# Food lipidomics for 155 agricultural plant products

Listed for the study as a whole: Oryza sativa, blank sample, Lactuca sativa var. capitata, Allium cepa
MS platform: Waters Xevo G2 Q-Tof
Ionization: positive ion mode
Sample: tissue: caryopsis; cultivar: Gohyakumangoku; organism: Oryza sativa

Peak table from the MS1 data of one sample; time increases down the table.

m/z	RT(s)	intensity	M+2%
257.139	206	6.0e2	-
139.046	207	9.3e2	-
260.151	207	8.7e2	-
253.144	209	1.1e3	-
201.109	209	8.0e2	-
197.119	209	6.5e2	-
127.073	209	6.3e2	-
211.093	209	6.1e2	-
280.160	210	7.6e2	-
457.279	210	6.8e2	-
269.173	210	6.5e2	-
253.179	210	6.2e2	-
193.143	212	9.6e2	-
246.169	212	7.1e2	-
102.092	212	7.1e2	-
318.193	212	6.7e2	-
255.160	213	8.4e2	-
171.149	214	1.3e3	-
442.295	214	1.1e3	-
229.146	214	1.1e3	-
193.126	214	1.0e3	-
477.361	214	9.3e2	-
139.112	214	7.5e2	-
213.149	214	6.8e2	-
262.166	214	6.4e2	-
800.572	215	1.1e3	-
429.374	215	9.0e2	-
450.349	215	9.0e2	-
275.166	216	1.0e3	-
153.092	217	8.6e2	-
199.098	217	7.1e2	-
245.142	217	6.8e2	-
427.370	217	6.5e2	-
217.109	217	6.1e2	-
339.341	217	6.0e2	-
157.085	218	9.3e2	-
239.129	218	7.8e2	-
422.332	218	6.6e2	-
139.051	219	8.7e2	-
276.151	219	7.9e2	-
260.154	219	6.9e2	-
113.061	219	5.9e2	-
188.958	220	1.5e3	-
445.362	220	1.4e3	-
645.468	220	1.2e3	-
274.165	221	8.2e2	-
213.152	221	8.1e2	-
229.140	221	7.6e2	-
728.520	221	1.5e3	-
488.397	221	1.4e3	-
121.120	221	1.1e3	-
111.079	221	8.5e2	-
246.171	221	7.1e2	-
195.136	221	6.8e2	-
663.484	222	1.6e3	-
881.535	222	1.5e3	-
209.082	222	8.1e2	-
205.088	223	1.0e3	-
182.194	223	8.7e2	-
205.118	224	1.2e3	-
103.110	224	9.9e2	-
151.097	224	7.3e2	-
255.162	224	7.0e2	-
157.091	224	6.5e2	-
193.147	224	6.2e2	-
114.092	224	6.1e2	-
439.390	225	1.4e3	-
371.324	225	9.0e2	-
255.123	225	6.5e2	-
434.319	225	6.2e2	-
241.143	226	1.0e3	-
141.088	226	7.3e2	-
179.114	226	6.7e2	-
223.129	226	6.5e2	-
615.438	227	1.4e3	-
171.103	227	1.1e3	-
788.544	227	8.2e2	-
215.128	227	6.8e2	-
705.526	227	6.7e2	-
613.465	227	6.0e2	-
596.444	228	9.6e2	-
433.334	228	1.2e3	-
832.582	228	7.0e2	-
400.355	228	6.8e2	-
977.554	229	7.8e2	-
245.139	230	6.6e2	-
246.174	230	6.4e2	-
185.120	231	1.3e3	-
229.144	231	1.2e3	-
615.495	231	1.1e3	-
193.143	231	8.6e2	-
188.957	232	1.1e3	-
449.332	233	1.1e3	-
218.138	233	7.9e2	-
393.285	233	7.2e2	-
626.478	235	1.7e3	-
255.158	235	8.6e2	-
267.155	235	8.1e2	-
739.503	235	7.6e2	-
151.093	235	6.8e2	-
